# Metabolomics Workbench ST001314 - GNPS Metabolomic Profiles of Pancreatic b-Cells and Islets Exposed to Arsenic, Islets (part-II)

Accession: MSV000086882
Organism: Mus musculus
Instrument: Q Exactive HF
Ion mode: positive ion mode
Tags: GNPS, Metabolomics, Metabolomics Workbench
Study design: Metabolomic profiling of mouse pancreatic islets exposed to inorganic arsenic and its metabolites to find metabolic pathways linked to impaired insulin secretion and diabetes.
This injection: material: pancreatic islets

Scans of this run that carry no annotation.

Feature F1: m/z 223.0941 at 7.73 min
(74.9522 0.05)  (84.9594 0.32)  (90.9471 0.10)  (104.9500 0.06)  (105.9345 0.10)  (145.9661 0.17)  (149.0229 0.08)  (149.9607 0.08)  (162.9967 0.14)  (163.0287 0.07)  (163.9769 0.19)  (167.9704 0.07)  (177.9650 0.40)  (191.0215 0.10)  (191.9819 0.06)  (195.9768 0.11)  (208.9539 0.07)  (223.0924 1.00)

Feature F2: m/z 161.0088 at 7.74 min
(96.9376 0.30)  (113.0189 0.15)  (114.9486 0.20)  (115.0145 1.00)  (116.9652 0.15)  (119.0310 0.07)  (127.0345 0.38)  (129.0303 0.90)  (130.9819 0.10)  (132.9579 0.29)  (133.0244 0.19)  (133.0614 0.07)  (144.9979 0.07)  (146.9729 0.21)  (146.9928 0.40)  (147.0200 0.16)  (159.0132 0.58)  (161.0115 0.10)

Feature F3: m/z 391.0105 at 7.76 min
(57.0699 0.02)  (71.0854 0.03)  (149.0232 0.39)  (167.0334 0.05)  (226.9694 0.05)  (244.9800 1.00)  (245.9812 0.03)  (258.9964 0.04)  (391.0096 0.58)

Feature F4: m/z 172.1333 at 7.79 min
(80.9450 0.05)  (96.9626 0.04)  (98.9554 0.02)  (112.9670 0.03)  (116.9660 0.10)  (130.9816 0.12)  (131.9531 0.02)  (141.0020 0.02)  (144.9973 0.07)  (156.9973 0.06)  (158.0169 0.14)  (159.0129 1.00)  (159.9843 0.02)

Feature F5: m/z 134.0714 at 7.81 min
(84.9596 1.00)  (88.0755 0.05)  (102.9701 0.17)  (120.9807 0.05)  (134.0709 0.20)

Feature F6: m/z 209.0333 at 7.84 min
(84.9596 1.00)  (98.9866 0.08)  (100.9583 0.02)  (101.9855 0.03)  (102.9700 0.15)  (116.9989 0.05)  (120.9805 0.04)  (135.0106 0.03)  (144.9940 0.18)  (149.0118 0.03)  (163.0023 0.42)  (177.0103 0.05)  (181.0094 0.05)

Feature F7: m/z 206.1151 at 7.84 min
(83.9300 0.09)  (84.9598 0.10)  (98.9599 0.07)  (102.9482 0.10)  (119.9510 0.06)  (127.9559 0.17)  (144.9580 0.08)  (145.9665 0.54)  (159.9459 0.15)  (160.9587 0.07)  (163.9771 0.48)  (165.0074 0.06)  (177.9565 1.00)  (178.9578 0.08)  (181.9880 0.11)  (191.9707 0.80)  (192.9729 0.07)  (206.1154 0.93)

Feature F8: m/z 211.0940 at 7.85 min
(80.9479 0.12)  (84.9598 0.20)  (86.9548 0.09)  (104.9632 0.10)  (118.9431 0.08)  (123.0417 0.22)  (132.9025 0.09)  (132.9589 0.16)  (150.9690 0.23)  (164.9489 0.10)  (168.9463 0.08)  (179.0006 0.22)  (179.0294 0.14)  (179.0681 0.13)  (182.9832 0.09)  (196.9747 0.10)  (197.0126 1.00)  (211.0914 0.92)

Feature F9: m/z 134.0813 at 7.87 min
(84.9597 1.00)  (88.0756 0.04)  (102.9702 0.17)  (120.9810 0.04)

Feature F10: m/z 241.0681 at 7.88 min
(105.0333 1.00)  (106.0367 0.07)  (159.0646 0.14)  (181.0471 0.42)  (183.9120 0.42)  (194.9726 0.06)  (195.0499 0.13)  (199.0430 0.04)  (201.9219 0.27)  (203.9380 0.07)  (208.9895 0.16)  (212.9845 0.14)  (213.0569 0.08)  (219.9328 0.08)  (226.9503 0.05)  (226.9990 0.31)  (227.9382 0.20)  (229.9137 0.06)

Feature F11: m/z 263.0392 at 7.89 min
(80.9446 0.09)  (84.9598 0.18)  (105.0334 0.41)  (116.9663 0.13)  (144.9969 0.05)  (174.9001 0.10)  (192.9101 0.13)  (210.9213 0.05)  (216.9512 0.11)  (217.8772 0.05)  (220.9045 0.05)  (231.0117 0.22)  (231.0550 0.10)  (234.9622 0.13)  (248.8989 0.10)  (248.9664 0.14)  (249.0218 1.00)  (250.0230 0.07)

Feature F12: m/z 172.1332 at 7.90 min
(80.9450 0.05)  (96.9625 0.04)  (98.9555 0.02)  (112.9673 0.03)  (116.9660 0.10)  (130.9816 0.12)  (141.0020 0.02)  (144.9973 0.07)  (156.9972 0.06)  (158.0170 0.14)  (159.0129 1.00)  (159.9841 0.02)

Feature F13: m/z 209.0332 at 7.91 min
(84.9596 1.00)  (98.9865 0.08)  (100.9586 0.02)  (101.9861 0.03)  (102.9700 0.15)  (116.9988 0.06)  (120.9805 0.04)  (135.0072 0.02)  (144.9911 0.17)  (149.0121 0.04)  (163.0021 0.42)  (177.0102 0.06)  (181.0083 0.05)

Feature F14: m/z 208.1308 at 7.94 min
(84.9596 0.90)  (98.9863 0.07)  (101.9858 0.02)  (102.9702 0.13)  (116.9991 0.04)  (120.9810 0.03)  (135.0062 0.03)  (144.9906 0.16)  (149.0129 0.04)  (163.0018 0.37)  (177.0094 0.04)  (181.0072 0.04)  (208.1308 1.00)

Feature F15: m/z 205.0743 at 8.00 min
(164.0397 0.35)  (165.0429 1.00)  (166.0350 0.13)

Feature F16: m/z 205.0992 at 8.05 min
(163.0323 0.02)  (164.0394 0.38)  (165.0431 1.00)  (166.0354 0.19)

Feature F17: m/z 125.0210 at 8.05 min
(78.9974 0.05)  (79.0541 0.03)  (83.0490 0.02)  (88.9529 0.02)  (92.9500 0.03)  (93.0127 0.12)  (97.0075 0.16)  (97.0644 0.03)  (108.9416 0.02)  (111.0232 1.00)

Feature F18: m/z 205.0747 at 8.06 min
(164.0396 0.40)  (165.0431 1.00)  (166.0351 0.13)

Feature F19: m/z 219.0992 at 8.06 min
(84.9595 0.06)  (156.9902 0.04)  (172.9510 0.03)  (172.9853 0.04)  (175.0016 0.15)  (176.9790 0.03)  (187.0000 0.18)  (189.0152 0.03)  (190.9600 0.02)  (190.9949 0.17)  (191.0599 0.03)  (200.9251 0.02)  (203.1409 0.04)  (205.0116 1.00)  (206.0110 0.05)  (219.1000 0.22)

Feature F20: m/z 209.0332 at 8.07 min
(84.9597 1.00)  (98.9865 0.09)  (101.9863 0.02)  (102.9702 0.15)  (116.9991 0.05)  (120.9805 0.04)  (135.0081 0.02)  (144.9943 0.17)  (149.0115 0.03)  (163.0023 0.40)  (168.0390 0.04)  (177.0111 0.05)  (181.0085 0.04)

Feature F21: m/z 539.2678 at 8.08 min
(59.9144 0.03)  (59.9218 0.01)  (63.9495 0.01)  (415.4716 0.01)  (481.2612 0.22)  (482.2629 0.03)  (539.2669 1.00)

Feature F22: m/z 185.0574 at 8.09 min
(84.9596 0.12)  (88.9525 1.00)  (91.9406 0.03)  (102.9703 0.02)  (104.9482 0.10)  (106.9634 0.33)  (107.0859 0.03)  (120.9786 0.10)  (121.1021 0.03)  (124.9736 0.06)  (134.9594 0.03)  (134.9968 0.03)  (138.9893 0.14)  (139.1121 0.03)  (149.0967 0.02)  (152.9688 0.11)  (167.1068 0.02)  (170.9969 0.03)

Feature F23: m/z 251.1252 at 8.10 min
(84.9598 0.05)  (98.9842 0.18)  (163.1094 0.11)  (174.9547 0.07)  (188.9694 0.34)  (192.9641 0.15)  (204.9648 0.08)  (205.0122 0.14)  (206.9797 1.00)  (207.9815 0.08)  (218.9798 0.39)  (219.0997 0.05)  (220.9962 0.10)  (222.9765 0.06)  (233.1159 0.06)  (236.9908 0.70)  (237.9907 0.07)  (251.1263 0.98)

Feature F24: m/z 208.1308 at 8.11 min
(84.9596 1.00)  (98.9867 0.08)  (101.9865 0.02)  (102.9701 0.13)  (116.9990 0.04)  (120.9810 0.03)  (135.0075 0.02)  (144.9940 0.16)  (149.0133 0.03)  (163.0023 0.38)  (166.0342 0.04)  (167.0398 0.08)  (177.0124 0.04)  (181.0092 0.05)

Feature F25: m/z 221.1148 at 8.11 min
(84.9595 0.13)  (90.9765 0.42)  (102.9701 0.02)  (106.0862 0.10)  (161.0150 0.02)  (161.0966 0.02)  (163.0729 0.02)  (174.9921 0.02)  (175.0273 0.04)  (175.9718 0.02)  (180.0343 0.04)  (189.0421 0.02)  (192.9915 0.02)  (207.0138 0.04)  (221.1133 1.00)

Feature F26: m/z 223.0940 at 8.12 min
(84.9596 0.40)  (90.9475 0.10)  (105.9350 0.08)  (127.9560 0.07)  (145.9658 0.17)  (149.0231 0.09)  (149.9612 0.13)  (162.9968 0.14)  (163.0282 0.07)  (163.9762 0.19)  (177.9666 0.44)  (177.9948 0.08)  (181.9901 0.06)  (191.0246 0.07)  (191.9802 0.08)  (195.9774 0.13)  (208.9539 0.05)  (223.0931 1.00)

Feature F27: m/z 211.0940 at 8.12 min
(80.9477 0.13)  (84.9597 0.18)  (86.9552 0.08)  (90.9475 0.08)  (104.9641 0.14)  (123.0418 0.17)  (123.0815 0.07)  (132.9038 0.10)  (132.9581 0.11)  (150.9689 0.24)  (164.9489 0.12)  (165.0925 0.10)  (168.9462 0.07)  (178.9898 0.08)  (179.0266 0.10)  (193.1282 0.12)  (196.9986 0.21)  (211.0914 1.00)

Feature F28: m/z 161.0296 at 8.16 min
(96.9376 0.28)  (113.0191 0.15)  (114.9483 0.15)  (115.0146 1.00)  (116.9651 0.13)  (119.0184 0.07)  (119.0318 0.07)  (127.0346 0.41)  (129.0303 0.88)  (130.9816 0.08)  (132.9575 0.30)  (133.0246 0.19)  (133.0640 0.10)  (146.9736 0.18)  (146.9937 0.34)  (147.0206 0.14)  (147.0420 0.08)  (159.0130 0.48)

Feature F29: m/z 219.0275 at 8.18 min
(84.9596 0.06)  (156.9909 0.04)  (172.9852 0.03)  (173.0136 0.02)  (175.0017 0.15)  (176.9796 0.02)  (186.9999 0.14)  (189.0152 0.03)  (190.9946 0.18)  (191.0595 0.04)  (200.9259 0.02)  (203.1432 0.03)  (205.0116 1.00)  (219.0237 0.13)

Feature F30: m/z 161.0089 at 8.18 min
(96.9375 0.29)  (113.0190 0.14)  (114.9481 0.19)  (115.0145 1.00)  (116.9653 0.12)  (119.0180 0.07)  (127.0344 0.43)  (129.0303 0.86)  (130.9820 0.08)  (132.9577 0.27)  (133.0252 0.19)  (133.0643 0.21)  (146.9731 0.19)  (146.9933 0.36)  (147.0210 0.15)  (147.0420 0.07)  (159.0133 0.56)  (161.0117 0.09)

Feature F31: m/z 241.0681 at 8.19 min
(55.9348 0.07)  (84.9594 0.07)  (159.0645 0.16)  (177.0886 0.17)  (181.0471 0.54)  (183.9120 1.00)  (185.9279 0.10)  (196.9207 0.07)  (201.9223 0.61)  (203.9373 0.16)  (209.1147 0.52)  (213.9225 0.07)  (214.9288 0.07)  (219.9329 0.25)  (226.9511 0.18)  (227.9377 0.60)  (229.0004 0.09)  (229.9170 0.17)

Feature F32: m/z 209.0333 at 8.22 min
(84.9596 1.00)  (98.9866 0.09)  (100.9580 0.02)  (101.9862 0.03)  (102.9701 0.17)  (116.9990 0.06)  (120.9806 0.04)  (135.0068 0.02)  (144.9908 0.16)  (149.0128 0.04)  (163.0022 0.41)  (177.0118 0.06)  (177.0880 0.08)  (181.0112 0.05)

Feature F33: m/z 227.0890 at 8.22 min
(84.9596 0.17)  (90.9765 0.28)  (102.9702 0.03)  (121.1008 0.02)  (134.9584 0.03)  (158.9626 0.03)  (168.9255 0.04)  (180.9653 0.04)  (182.9885 0.06)  (184.9759 0.04)  (185.9267 0.02)  (186.9344 0.04)  (195.0983 0.05)  (197.0059 0.02)  (203.9368 0.06)  (212.9628 0.04)  (213.0045 0.03)  (227.0869 1.00)

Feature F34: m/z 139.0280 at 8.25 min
(56.9651 0.05)  (74.0964 1.00)  (84.9597 0.40)  (88.9526 0.57)  (90.9518 0.04)  (96.0784 0.06)  (97.0075 0.04)  (97.0640 0.06)  (102.9703 0.08)  (106.9626 0.08)  (111.0235 0.26)  (111.0396 0.05)  (112.9653 0.07)  (114.0890 0.23)  (121.0405 0.06)  (125.0388 0.30)

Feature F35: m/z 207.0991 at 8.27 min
(56.9652 0.13)  (84.9595 0.76)  (98.9594 0.39)  (100.9916 0.20)  (142.9501 0.27)  (146.9676 0.26)  (146.9972 0.25)  (160.9607 0.47)  (164.9784 0.31)  (165.0076 0.47)  (165.0481 0.41)  (166.0359 1.00)  (174.9914 0.17)  (178.9572 0.59)  (179.9580 0.14)  (183.0186 0.18)  (192.9736 0.45)  (193.0031 0.30)

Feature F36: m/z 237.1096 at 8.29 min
(84.9588 0.08)  (90.9758 0.06)  (123.0414 0.24)  (162.9999 0.08)  (174.9539 0.19)  (188.9677 0.07)  (190.9480 0.07)  (190.9947 0.20)  (192.9641 0.62)  (193.9622 0.06)  (204.9626 0.33)  (205.0097 0.14)  (206.9794 0.22)  (208.9590 0.19)  (218.9776 0.08)  (222.9745 1.00)  (223.9725 0.08)  (237.1070 0.65)

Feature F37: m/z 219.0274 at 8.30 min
(84.9596 0.06)  (156.9913 0.05)  (172.9508 0.03)  (172.9851 0.03)  (173.0122 0.03)  (175.0011 0.15)  (186.9996 0.14)  (189.0158 0.04)  (190.9939 0.16)  (191.0597 0.03)  (201.0159 0.02)  (203.1417 0.04)  (205.0114 1.00)  (205.0565 0.02)  (206.0130 0.02)

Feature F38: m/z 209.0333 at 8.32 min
(84.9596 1.00)  (98.9866 0.08)  (100.9584 0.02)  (101.9863 0.03)  (102.9701 0.13)  (116.9990 0.05)  (120.9809 0.03)  (144.9911 0.18)  (149.0119 0.03)  (163.0021 0.39)  (177.0104 0.05)  (177.0881 0.14)  (181.0106 0.05)

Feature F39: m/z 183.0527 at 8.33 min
(84.9597 0.10)  (88.9525 1.00)  (91.9399 0.02)  (92.9493 0.02)  (104.9479 0.10)  (106.9634 0.31)  (120.9785 0.09)  (124.9736 0.06)  (134.9962 0.02)  (138.9890 0.12)  (152.9685 0.11)  (170.9968 0.03)

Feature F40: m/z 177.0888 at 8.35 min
(84.9597 1.00)  (98.9865 0.16)  (100.9584 0.07)  (101.9862 0.04)  (102.9702 0.09)  (116.9980 0.08)  (135.0086 0.03)  (144.9927 0.13)  (163.0030 0.12)

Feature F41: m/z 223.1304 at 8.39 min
(84.9597 0.34)  (90.9471 0.12)  (102.9700 0.06)  (104.9501 0.07)  (105.9349 0.09)  (145.9662 0.14)  (149.0233 0.07)  (149.9607 0.11)  (162.9963 0.13)  (163.0281 0.12)  (163.9768 0.21)  (167.9677 0.06)  (177.9651 0.41)  (191.0224 0.10)  (191.1039 0.51)  (191.9809 0.07)  (195.9753 0.15)  (223.1335 1.00)

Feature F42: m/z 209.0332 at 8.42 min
(84.9596 1.00)  (98.9866 0.08)  (100.9582 0.02)  (101.9862 0.03)  (102.9701 0.16)  (117.0000 0.05)  (120.9809 0.04)  (135.0072 0.02)  (144.9940 0.17)  (149.0123 0.03)  (163.0017 0.39)  (177.0106 0.05)  (177.0868 0.03)  (181.0091 0.05)

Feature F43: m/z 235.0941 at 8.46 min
(56.9651 0.04)  (57.0697 0.03)  (84.9589 0.06)  (100.9901 0.07)  (119.0006 0.07)  (145.0166 0.08)  (163.0276 0.23)  (179.1037 0.06)  (181.0391 0.03)  (189.0087 0.03)  (189.0434 0.23)  (190.9683 0.06)  (191.9660 0.04)  (203.0211 0.03)  (207.0538 0.57)  (220.9804 0.11)  (221.9780 0.05)  (235.0916 1.00)

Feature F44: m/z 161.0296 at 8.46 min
(96.9376 0.23)  (113.0185 0.14)  (114.9482 0.17)  (115.0145 1.00)  (116.9658 0.11)  (117.0694 0.11)  (119.0180 0.07)  (127.0346 0.43)  (129.0303 0.93)  (130.9819 0.07)  (132.9575 0.25)  (133.0248 0.20)  (133.0634 0.06)  (146.9729 0.18)  (146.9926 0.27)  (147.0201 0.13)  (147.0412 0.08)  (159.0132 0.40)

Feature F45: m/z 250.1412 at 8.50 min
(84.9596 0.01)  (98.9845 0.04)  (174.9548 0.01)  (187.9716 0.01)  (188.9690 0.07)  (192.9654 0.04)  (204.9663 0.01)  (205.0115 0.02)  (205.9833 0.03)  (206.9796 0.20)  (207.0247 0.01)  (217.9851 0.01)  (218.9812 0.06)  (220.9949 0.02)  (222.9741 0.01)  (235.9954 0.02)  (236.9903 0.13)  (250.1412 1.00)

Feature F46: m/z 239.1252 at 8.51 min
(84.9597 0.35)  (89.0594 0.10)  (90.9768 0.14)  (165.0893 0.23)  (176.9511 0.14)  (179.1077 0.16)  (181.0859 0.12)  (181.9166 0.28)  (192.9993 0.15)  (194.9610 0.40)  (199.9271 0.10)  (206.9621 0.22)  (207.0974 0.44)  (208.9748 0.21)  (211.0638 0.20)  (221.1162 0.22)  (224.9724 1.00)

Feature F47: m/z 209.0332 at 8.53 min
(84.9596 1.00)  (98.9864 0.09)  (100.9585 0.03)  (101.9864 0.03)  (102.9701 0.15)  (116.9992 0.05)  (120.9805 0.04)  (144.9940 0.17)  (149.0117 0.03)  (163.0018 0.41)  (177.0117 0.06)  (181.0092 0.05)

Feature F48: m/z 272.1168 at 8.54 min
(202.9126 0.04)  (222.0806 0.03)  (230.9064 0.03)  (240.0903 0.30)  (257.9042 0.04)  (258.1009 1.00)  (258.8986 0.07)  (272.1137 0.08)

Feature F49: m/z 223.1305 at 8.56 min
(84.9594 0.29)  (90.9477 0.11)  (105.9348 0.07)  (134.9606 0.07)  (145.9662 0.20)  (149.0241 0.06)  (149.9614 0.12)  (162.9955 0.12)  (163.0281 0.10)  (163.9769 0.21)  (165.9586 0.06)  (177.9645 0.48)  (177.9937 0.08)  (191.0243 0.13)  (191.1042 0.07)  (191.9807 0.07)  (195.9731 0.16)  (223.1331 1.00)

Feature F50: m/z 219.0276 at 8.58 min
(84.9593 0.05)  (156.9917 0.04)  (172.9518 0.03)  (172.9856 0.03)  (173.0134 0.03)  (175.0008 0.17)  (176.9798 0.02)  (187.0007 0.15)  (189.0165 0.02)  (190.9945 0.16)  (191.0606 0.04)  (203.1447 0.03)  (205.0116 1.00)

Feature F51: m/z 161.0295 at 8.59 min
(88.0215 0.06)  (96.9373 0.22)  (113.0188 0.14)  (114.9481 0.17)  (115.0144 1.00)  (116.9655 0.10)  (119.0180 0.07)  (119.0314 0.07)  (127.0344 0.43)  (129.0301 0.89)  (130.9812 0.07)  (132.9577 0.30)  (133.0245 0.20)  (146.9733 0.20)  (146.9934 0.29)  (147.0202 0.15)  (147.0425 0.07)  (159.0130 0.45)

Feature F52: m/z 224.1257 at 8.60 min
(74.9527 0.15)  (84.9598 0.15)  (90.9476 0.28)  (104.9510 0.18)  (105.9343 0.22)  (127.9571 0.12)  (132.9029 0.14)  (145.9660 0.50)  (149.9606 0.24)  (159.9837 0.12)  (163.9765 0.49)  (167.9724 0.17)  (177.9651 0.99)  (177.9946 0.20)  (191.9815 0.20)  (195.9735 0.28)  (210.9506 0.19)  (224.1285 1.00)

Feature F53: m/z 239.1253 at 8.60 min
(83.0103 0.03)  (84.9594 0.05)  (89.0597 0.02)  (123.0419 0.04)  (125.0215 0.08)  (165.0885 0.67)  (176.9517 0.02)  (181.9173 0.03)  (194.9615 0.06)  (199.9278 0.02)  (206.9625 0.03)  (207.1020 0.04)  (208.1308 0.21)  (210.9563 0.02)  (221.1158 0.03)  (224.9705 0.15)  (225.9461 0.02)  (239.1288 1.00)

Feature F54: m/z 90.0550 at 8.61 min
(72.0808 1.00)  (90.0545 0.16)

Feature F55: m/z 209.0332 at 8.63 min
(84.9595 1.00)  (98.9864 0.08)  (100.9582 0.02)  (101.9862 0.03)  (102.9700 0.16)  (116.9990 0.05)  (120.9807 0.03)  (135.0113 0.03)  (144.9939 0.17)  (149.0119 0.03)  (163.0017 0.39)  (177.0123 0.05)  (181.0096 0.04)

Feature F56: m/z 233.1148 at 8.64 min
(62.9999 0.07)  (84.9596 0.07)  (109.0047 0.16)  (154.9421 0.03)  (156.9915 0.03)  (170.9991 0.12)  (172.9503 0.06)  (175.0016 0.11)  (182.9040 0.04)  (186.9652 0.04)  (187.0004 0.06)  (189.0154 0.19)  (190.9564 0.04)  (200.9808 0.03)  (201.0177 0.09)  (205.0101 0.27)  (219.0280 0.60)  (233.1139 1.00)

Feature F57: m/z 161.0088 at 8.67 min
(96.9375 0.23)  (113.0185 0.15)  (114.9483 0.16)  (115.0144 1.00)  (116.9656 0.11)  (119.0184 0.08)  (127.0345 0.43)  (129.0302 0.85)  (130.9807 0.07)  (132.9592 0.26)  (133.0251 0.18)  (133.0638 0.07)  (146.9734 0.17)  (146.9934 0.28)  (147.0193 0.13)  (147.0415 0.10)  (159.0130 0.38)  (161.0094 0.08)

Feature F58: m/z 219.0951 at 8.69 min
(84.9594 0.02)  (156.9915 0.01)  (165.0481 0.16)  (172.9521 0.01)  (172.9858 0.01)  (173.0146 0.01)  (175.0017 0.05)  (176.9794 0.01)  (177.0487 0.03)  (186.9998 0.04)  (189.0175 0.01)  (190.9943 0.05)  (191.0601 0.01)  (203.1429 0.01)  (205.0115 0.32)  (205.0559 0.01)  (206.0140 0.01)  (219.0951 1.00)

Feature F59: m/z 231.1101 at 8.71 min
(84.9601 0.12)  (154.9414 0.06)  (156.9935 0.05)  (171.0082 0.08)  (172.9513 0.11)  (173.0128 0.05)  (175.0021 0.16)  (182.9021 0.07)  (186.9663 0.07)  (186.9994 0.07)  (187.0320 0.07)  (189.0164 0.33)  (190.9581 0.05)  (201.0202 0.18)  (205.0094 0.46)  (218.9534 0.05)  (219.0277 1.00)  (219.0949 0.05)

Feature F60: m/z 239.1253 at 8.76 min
(84.9596 0.09)  (90.9768 0.07)  (123.0411 0.17)  (125.0201 0.05)  (131.1186 0.04)  (165.0595 0.05)  (165.0886 0.60)  (181.9160 0.07)  (194.9604 0.13)  (199.9263 0.07)  (206.9631 0.09)  (207.1003 0.10)  (208.1305 0.45)  (210.9573 0.06)  (221.1183 0.05)  (224.9700 0.29)  (226.0766 0.04)  (239.1281 1.00)

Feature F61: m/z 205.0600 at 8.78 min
(84.9598 0.20)  (96.9628 0.15)  (127.9561 0.10)  (140.9519 0.11)  (144.9927 0.10)  (145.9664 0.31)  (158.9643 0.22)  (159.0141 0.11)  (159.9454 0.11)  (163.0022 0.18)  (163.0320 0.10)  (163.9768 0.26)  (164.0402 0.75)  (172.9835 0.15)  (176.9800 0.09)  (177.9564 0.57)  (190.9959 1.00)  (191.9707 0.48)

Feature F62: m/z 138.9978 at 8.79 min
(72.9268 0.06)  (75.1002 0.27)  (77.0730 0.06)  (82.9469 0.13)  (95.0092 0.09)  (95.0856 0.15)  (96.9626 0.22)  (99.0033 0.08)  (113.0187 1.00)  (116.9660 0.10)  (123.0564 0.08)  (127.0343 1.00)

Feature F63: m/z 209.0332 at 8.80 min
(84.9596 1.00)  (98.9866 0.09)  (100.9577 0.02)  (101.9865 0.02)  (102.9702 0.15)  (116.9995 0.04)  (120.9806 0.04)  (135.0110 0.02)  (144.9913 0.17)  (149.0123 0.03)  (163.0013 0.37)  (177.0094 0.05)  (181.0074 0.04)

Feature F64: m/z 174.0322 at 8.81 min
(81.9446 0.04)  (98.9594 0.17)  (114.9641 0.08)  (116.9664 0.05)  (117.9658 0.07)  (118.9633 0.03)  (130.9821 0.05)  (131.9814 0.10)  (132.0810 0.08)  (132.9782 0.05)  (142.9498 0.03)  (145.9977 0.07)  (157.9981 0.06)  (159.0148 0.11)  (160.0140 1.00)  (160.9645 0.05)  (161.0103 0.42)  (174.0317 0.06)

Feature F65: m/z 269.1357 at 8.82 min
(84.9594 0.10)  (205.0039 0.08)  (206.9827 0.10)  (222.9012 0.07)  (223.0127 0.84)  (224.0150 0.07)  (224.9926 0.28)  (237.0287 0.18)  (240.9147 0.11)  (240.9745 0.08)  (241.0235 0.76)  (242.0279 0.06)  (242.9551 0.06)  (243.0041 0.10)  (251.0074 0.42)  (255.0348 0.15)  (256.9604 0.12)  (269.1364 1.00)

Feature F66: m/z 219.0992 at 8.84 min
(55.0545 0.01)  (84.9594 0.03)  (156.9916 0.01)  (165.0481 0.13)  (172.9531 0.01)  (172.9861 0.01)  (173.0154 0.01)  (175.0013 0.06)  (177.0482 0.03)  (187.0002 0.06)  (189.0172 0.01)  (190.9949 0.07)  (191.0603 0.01)  (203.1426 0.01)  (205.0116 0.40)  (205.0558 0.01)  (206.0110 0.02)  (219.0961 1.00)

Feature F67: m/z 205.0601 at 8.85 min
(83.9297 0.08)  (84.9595 0.20)  (96.9625 0.20)  (127.9558 0.08)  (140.9518 0.10)  (144.9925 0.09)  (145.9660 0.39)  (158.9635 0.25)  (159.0130 0.13)  (159.9462 0.09)  (163.0027 0.19)  (163.9768 0.29)  (164.0400 0.67)  (172.9853 0.11)  (176.9791 0.09)  (177.9563 0.63)  (190.9960 1.00)  (191.9711 0.49)

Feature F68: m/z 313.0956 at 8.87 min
(84.9596 0.74)  (102.9700 0.08)  (133.0649 0.09)  (151.0750 0.05)  (161.0955 0.04)  (179.1063 0.31)  (235.0652 0.09)  (253.0764 0.04)  (263.0584 1.00)  (264.0618 0.05)  (281.0688 0.43)  (282.0717 0.03)  (295.0840 0.03)  (299.0799 0.15)

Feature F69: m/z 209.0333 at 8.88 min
(84.9596 1.00)  (98.9865 0.07)  (100.9590 0.02)  (101.9861 0.02)  (102.9702 0.15)  (116.9993 0.05)  (120.9810 0.04)  (144.9912 0.16)  (149.0120 0.03)  (163.0017 0.36)  (177.0121 0.05)  (181.0090 0.04)  (191.1042 0.05)

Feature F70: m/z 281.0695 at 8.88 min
(84.9596 1.00)  (90.9767 0.07)  (102.9700 0.13)  (133.0653 0.10)  (179.1062 0.28)  (192.9130 0.07)  (210.9226 0.06)  (223.1306 0.15)  (234.9509 0.09)  (235.0667 0.11)  (238.9509 0.10)  (248.8988 0.07)  (248.9677 0.27)  (249.0641 0.05)  (253.0787 0.06)  (263.0587 0.85)  (266.9784 0.10)  (281.0722 0.18)

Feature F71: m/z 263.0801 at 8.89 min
(56.9649 0.12)  (84.9596 1.00)  (102.9701 0.14)  (174.8997 0.11)  (175.0644 0.12)  (185.0480 0.16)  (192.9113 0.15)  (203.0585 0.32)  (216.9503 0.20)  (221.0679 0.14)  (231.0452 0.14)  (231.1014 0.15)  (234.9616 0.21)  (235.0648 0.08)  (239.0802 0.06)  (248.9011 0.10)  (248.9681 0.14)  (249.0591 0.39)

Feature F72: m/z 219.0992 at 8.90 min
(84.9594 0.04)  (155.0016 0.02)  (156.9906 0.03)  (165.0480 0.07)  (172.9840 0.03)  (175.0020 0.08)  (177.0499 0.02)  (178.0557 0.35)  (179.0578 0.03)  (187.0000 0.11)  (190.9962 0.08)  (205.0116 0.50)  (206.0116 0.03)  (219.0962 1.00)

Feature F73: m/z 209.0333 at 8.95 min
(73.0646 0.07)  (84.9596 1.00)  (98.9866 0.08)  (100.9583 0.02)  (101.0592 0.03)  (101.9859 0.03)  (102.0624 0.02)  (102.9700 0.15)  (116.9997 0.04)  (120.9803 0.03)  (144.9910 0.15)  (149.0119 0.03)  (163.0014 0.37)  (177.0108 0.04)  (181.0087 0.04)  (191.1046 0.04)

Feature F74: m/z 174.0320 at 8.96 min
(81.9448 0.04)  (98.9593 0.16)  (114.9638 0.08)  (116.9660 0.06)  (117.9661 0.08)  (118.9633 0.04)  (130.9819 0.05)  (131.9816 0.10)  (132.0806 0.09)  (132.9784 0.04)  (145.9977 0.07)  (157.9985 0.06)  (159.0146 0.12)  (159.1040 0.03)  (160.0139 1.00)  (160.9641 0.04)  (161.0101 0.36)  (174.0311 0.06)
